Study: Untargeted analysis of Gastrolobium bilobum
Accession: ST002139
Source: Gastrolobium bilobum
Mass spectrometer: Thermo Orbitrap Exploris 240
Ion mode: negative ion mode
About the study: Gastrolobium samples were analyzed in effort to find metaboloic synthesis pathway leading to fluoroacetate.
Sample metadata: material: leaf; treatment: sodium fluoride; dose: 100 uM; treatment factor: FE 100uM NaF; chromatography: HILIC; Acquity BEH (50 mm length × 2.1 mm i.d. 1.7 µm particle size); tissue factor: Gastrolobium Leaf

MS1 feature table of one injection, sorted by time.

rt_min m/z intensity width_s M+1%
0.25 460.1276 8.2e4 1 -
0.25 168.9634 7.5e4 1 -
0.25 289.1656 7.1e4 1 -
0.25 240.1606 5.8e4 1 -
0.25 297.1531 4.5e5 1 17
0.25 214.1449 4.2e5 1 -
0.25 189.0768 2.5e5 1 -
0.25 251.0156 1.9e5 1 -
0.25 426.1356 1.5e5 1 -
0.25 285.1345 1.3e5 1 -
0.25 367.1763 9.1e4 1 -
0.25 199.0613 7.6e4 2 -
0.25 385.0751 6.8e4 1 -
0.25 293.1397 6.6e4 1 -
0.25 283.1222 6.2e4 1 -
0.25 383.2059 5.1e4 1 -
0.25 484.1408 5.1e4 1 -
0.26 225.1133 5.6e5 1 16
0.26 315.1815 3.4e5 1 -
0.26 271.0824 3.3e5 1 -
0.26 361.2232 3.2e5 1 -
0.26 275.1501 2.7e5 1 -
0.26 301.1657 2.7e5 1 -
0.26 339.1453 2.4e5 1 -
0.26 371.1711 1.8e5 1 -
0.26 357.1919 1.0e5 1 -
0.26 386.1932 1.0e5 1 -
0.26 273.1345 9.5e4 1 -
0.26 309.0559 9.2e4 1 -
0.26 429.1220 4.5e5 1 -
0.26 179.0350 3.3e5 1 -
0.26 272.0754 3.1e5 1 -
0.26 307.0592 2.4e5 1 -
0.26 270.0200 2.3e5 1 -
0.26 281.0732 2.2e5 1 -
0.26 361.1141 2.2e5 1 -
0.26 143.1078 1.9e5 1 -
0.26 223.0742 1.9e5 1 -
0.26 276.9936 1.7e5 1 -
0.26 351.0875 1.6e5 1 -
0.26 459.1876 1.5e5 1 -
0.26 305.2156 1.5e5 1 -
0.26 304.0126 1.4e5 1 -
0.26 288.1090 1.4e5 1 -
0.26 195.0663 1.4e5 1 -
0.26 328.0256 1.4e5 1 -
0.26 359.0898 1.2e5 1 -
0.26 213.1133 1.1e5 1 -
0.26 327.1454 1.1e5 1 -
0.26 271.0591 1.1e5 1 -
0.26 68.0016 1.1e5 3 -
0.26 288.0491 1.0e5 1 -
0.26 283.0702 9.1e4 1 -
0.26 319.2313 6.2e4 1 -
0.26 277.1843 3.8e5 1 -
0.26 291.2000 3.1e5 1 -
0.26 257.1394 1.9e5 1 -
0.26 125.0972 1.7e5 1 -
0.26 199.0975 1.4e5 1 -
0.26 165.0191 1.3e5 1 -
0.26 227.0575 1.2e5 3 -
0.26 297.0981 1.2e5 1 -
0.26 213.0768 8.3e4 2 -
0.26 299.1137 7.9e4 1 -
0.26 88.0040 7.0e4 4 -
0.26 251.9795 3.7e5 1 -
0.26 117.0193 3.7e5 1 -
0.26 137.0245 3.3e5 1 -
0.26 237.9939 3.1e5 1 -
0.26 438.1769 2.3e5 1 -
0.26 227.1289 1.6e5 1 -
0.26 72.9931 1.5e5 1 -
0.26 99.0088 1.5e5 1 -
0.26 169.0144 1.5e5 1 -
0.26 229.1082 1.4e5 1 -
0.26 221.0823 1.4e5 1 -
0.26 201.0770 1.2e5 1 -
0.26 168.9894 8.6e4 2 -
0.26 146.0346 6.4e4 2 -
0.27 159.0663 5.3e5 1 -
0.27 369.1214 5.2e5 1 -
0.27 291.1053 4.7e5 1 -
0.27 196.0615 4.2e5 1 -
0.27 301.1341 4.0e5 0 -
0.27 186.1136 3.8e5 1 -
0.27 243.1239 3.2e5 1 -
0.27 211.1339 2.8e5 1 -
0.27 333.0440 2.2e5 1 -
0.27 338.1572 2.2e5 0 -
0.27 293.1021 2.1e5 1 -
0.27 401.0588 1.8e5 1 -
0.27 323.1160 1.8e5 1 -
0.27 393.1405 1.8e5 1 -
0.27 283.0821 1.6e5 1 -
0.27 129.0922 1.4e5 1 -
0.27 364.0099 1.2e5 1 -
0.27 271.1551 9.6e4 2 -
0.27 394.1179 6.1e5 0 -
0.27 294.0469 3.0e5 1 -
0.27 269.1313 3.0e5 1 -
0.27 400.2273 1.2e5 1 -
0.27 207.0511 1.1e5 0 -
0.27 381.1932 1.0e5 2 -
0.27 332.1464 1.9e5 1 -
0.27 439.1947 1.2e5 1 -
0.27 145.0870 8.8e4 1 -
0.27 199.0068 7.8e4 1 -
0.27 380.0237 7.0e4 1 -
0.27 425.1459 7.0e4 1 -
0.27 241.0121 6.2e5 1 -
0.27 212.8847 5.3e5 1 -
0.27 279.0106 4.8e5 1 -
0.27 239.9036 3.3e5 1 -
0.27 277.1228 3.3e5 1 -
0.27 278.0680 3.2e5 1 -
0.27 168.8871 2.8e5 1 -
0.27 254.0154 2.5e5 1 -
0.27 410.1127 2.4e5 1 -
0.27 387.1882 2.1e5 1 25
0.27 205.0353 2.0e5 1 -
0.27 243.0090 1.8e5 1 -
0.27 188.8946 1.3e5 1 -
0.27 142.9987 1.2e5 1 -
0.27 345.9821 1.1e5 1 -
0.27 287.0019 1.0e5 1 -
0.27 277.0517 1.0e5 1 -
0.27 366.8572 1.0e5 2 -
0.27 242.8991 8.3e4 1 -
0.28 337.1439 4.3e5 1 -
0.28 185.8657 3.7e5 1 -
0.28 136.8631 3.4e5 1 -
0.28 339.0206 2.6e5 1 -
0.28 245.8948 2.4e5 1 -
0.28 155.8742 2.0e5 1 -
0.28 195.9059 1.9e5 1 -
0.28 276.0838 1.8e5 1 -
0.28 259.0936 1.8e5 1 -
0.28 240.9021 1.7e5 1 -
0.28 189.9316 1.4e5 2 -
0.28 157.8719 1.2e5 1 -
0.28 213.9166 1.1e5 1 -
0.28 159.8868 1.0e5 1 -
0.28 435.1877 1.0e5 1 -
0.28 170.8842 8.0e4 1 -
0.28 336.8588 7.6e4 2 -
0.28 138.8601 6.4e4 1 -
0.28 224.8035 6.2e4 1 -
0.28 445.2407 6.1e4 1 -
0.28 161.8843 5.9e4 0 -
0.28 178.8151 5.3e4 1 -
0.28 206.0419 5.8e5 1 -
0.28 243.8991 5.7e5 1 -
0.28 143.0462 4.7e5 1 -
0.28 224.9088 2.5e5 2 -
0.28 189.0516 1.4e5 1 -
0.28 143.8651 1.3e5 2 -
0.28 257.0392 1.1e5 1 -
0.28 256.0859 1.1e5 1 -
0.28 227.0555 8.6e4 3 -
0.28 158.8467 5.9e4 1 -
0.28 153.9000 5.0e4 2 -
0.28 261.0779 2.3e5 1 -
0.28 141.8681 2.2e5 1 -
0.28 113.0356 1.7e5 1 -
0.28 377.0702 1.7e5 1 -
0.28 356.0107 1.0e5 1 -
0.28 386.8412 9.6e4 2 -
0.28 559.3122 8.0e4 1 -
0.28 265.8773 7.8e4 1 -
0.28 292.8962 7.6e4 1 -
0.28 161.8758 5.4e4 1 -
0.28 140.9861 5.1e4 2 -
0.28 164.8361 3.4e5 2 -
0.28 213.8834 1.3e5 1 -
0.28 210.8672 9.6e4 1 -
0.28 122.8944 7.1e4 1 -
0.28 159.8787 6.7e4 1 -
0.28 299.0540 6.4e4 1 -
0.28 165.0225 6.3e4 8 -
0.29 82.9541 5.2e5 1 -
0.29 197.8898 2.4e5 2 -
0.29 84.9512 1.8e5 1 -
0.29 339.8382 1.4e5 2 -
0.29 576.3018 6.2e4 1 -
0.29 145.9498 6.0e4 1 -
0.29 166.8332 5.5e4 1 -
0.29 340.8370 5.4e4 2 -
0.29 167.9317 1.7e5 1 -
0.29 169.9288 7.8e4 1 -
0.29 186.9199 6.1e4 3 -
0.29 100.9335 3.7e5 1 -
0.29 301.0905 8.8e4 1 -
0.29 170.8709 8.9e4 4 -
0.29 341.8358 5.9e4 1 -
0.30 326.9034 5.7e4 6 -
0.30 315.8334 6.3e4 2 -
0.30 237.0769 5.5e4 1 -
0.30 71.0138 1.7e5 2 -
0.30 197.9632 1.6e5 6 -
0.30 199.9814 1.5e5 1 -
